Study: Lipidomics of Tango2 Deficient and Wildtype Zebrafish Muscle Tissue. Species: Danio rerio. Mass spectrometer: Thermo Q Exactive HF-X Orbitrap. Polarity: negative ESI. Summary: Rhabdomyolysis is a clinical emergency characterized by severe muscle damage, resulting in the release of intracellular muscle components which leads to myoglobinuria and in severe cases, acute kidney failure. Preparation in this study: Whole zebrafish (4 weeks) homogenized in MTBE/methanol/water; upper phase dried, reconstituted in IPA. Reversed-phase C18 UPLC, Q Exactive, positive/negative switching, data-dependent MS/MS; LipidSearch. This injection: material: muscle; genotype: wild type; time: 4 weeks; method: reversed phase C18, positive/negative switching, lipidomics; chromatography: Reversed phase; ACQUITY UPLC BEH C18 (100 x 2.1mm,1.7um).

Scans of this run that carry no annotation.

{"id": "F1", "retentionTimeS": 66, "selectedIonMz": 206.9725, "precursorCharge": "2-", "mass": [75.0022, 78.9179, 80.9158, 96.9591, 118.9921, 125.8725, 126.8727, 127.8695, 128.8772, 157.8627, 158.8631, 159.8596, 160.8418, 161.8413, 162.8385, 162.9823, 163.8465, 174.8606, 206.9721, 218.5733], "intensity": [1, 59, 21, 5, 9, 55, 6, 100, 1, 15, 1, 26, 1, 1, 40, 20, 41, 4, 4, 1]}

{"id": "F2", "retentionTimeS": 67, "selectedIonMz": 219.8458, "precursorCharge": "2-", "mass": [60.5792, 78.9179, 79.6931, 79.9561, 80.9155, 80.9640, 96.9592, 99.8376, 109.4505, 124.0067, 129.8667, 138.8589, 146.0819, 160.8416, 161.8418, 161.8562, 162.8387, 177.9879, 202.8882, 209.1292, 219.8455], "intensity": [2, 8, 1, 3, 2, 2, 9, 1, 1, 1, 8, 1, 1, 51, 6, 2, 88, 1, 1, 1, 100]}

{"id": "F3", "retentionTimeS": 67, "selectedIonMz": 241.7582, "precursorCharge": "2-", "mass": [78.9581, 152.9953, 160.8416, 162.8386, 168.0426, 171.0064, 215.3776, 241.7581], "intensity": [11, 3, 100, 94, 10, 1, 2, 33]}

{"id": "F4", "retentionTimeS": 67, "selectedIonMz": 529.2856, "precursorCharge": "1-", "mass": [60.8159, 96.9591, 215.3616, 215.3878, 529.2852], "intensity": [1, 9, 2, 3, 100]}

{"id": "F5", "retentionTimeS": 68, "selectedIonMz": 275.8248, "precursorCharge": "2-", "mass": [68.9947, 112.9847, 144.8710, 146.8679, 162.8386, 181.8372, 238.8577, 240.8553, 275.8247], "intensity": [9, 23, 3, 5, 5, 100, 2, 4, 15]}

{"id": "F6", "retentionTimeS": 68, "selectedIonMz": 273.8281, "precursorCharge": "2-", "mass": [68.9947, 112.9847, 144.8710, 160.8416, 179.8402, 215.1460, 215.1702, 238.8583, 273.8277], "intensity": [8, 22, 8, 5, 100, 1, 1, 5, 15]}

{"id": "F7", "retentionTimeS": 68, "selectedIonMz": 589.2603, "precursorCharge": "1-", "mass": [96.9591, 301.7052, 529.2855, 531.3008, 589.2596], "intensity": [3, 1, 2, 100, 28]}

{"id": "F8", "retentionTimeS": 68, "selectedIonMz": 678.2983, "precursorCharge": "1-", "mass": [60.9176, 96.9592, 124.0066, 223.9784, 301.7039, 531.3005, 678.2990], "intensity": [2, 5, 9, 1, 3, 100, 12]}

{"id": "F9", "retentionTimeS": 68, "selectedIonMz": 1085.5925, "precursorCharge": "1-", "mass": [96.9591, 531.3007, 532.3008, 705.0035, 1085.5914], "intensity": [4, 100, 1, 1, 13]}

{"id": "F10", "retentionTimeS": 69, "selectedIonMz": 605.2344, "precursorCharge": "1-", "mass": [96.9591, 112.9849, 531.3007, 605.2340], "intensity": [3, 1, 100, 8]}

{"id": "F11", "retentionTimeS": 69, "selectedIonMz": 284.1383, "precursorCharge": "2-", "mass": [79.9564, 80.9642, 95.9513, 96.9592, 213.0692, 215.1165, 215.1411, 235.1010, 284.1381, 305.1421, 319.1584, 333.1740, 347.1903, 361.2059, 375.2220, 389.2370, 403.2518, 417.2699, 431.2836, 471.3164, 472.3173], "intensity": [79, 3, 3, 17, 3, 3, 3, 5, 100, 2, 1, 3, 1, 1, 1, 3, 2, 2, 1, 2, 1]}

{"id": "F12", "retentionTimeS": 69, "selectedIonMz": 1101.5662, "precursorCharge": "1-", "mass": [96.9592, 215.0841, 531.3009, 532.3048, 1101.5648], "intensity": [3, 8, 100, 1, 6]}
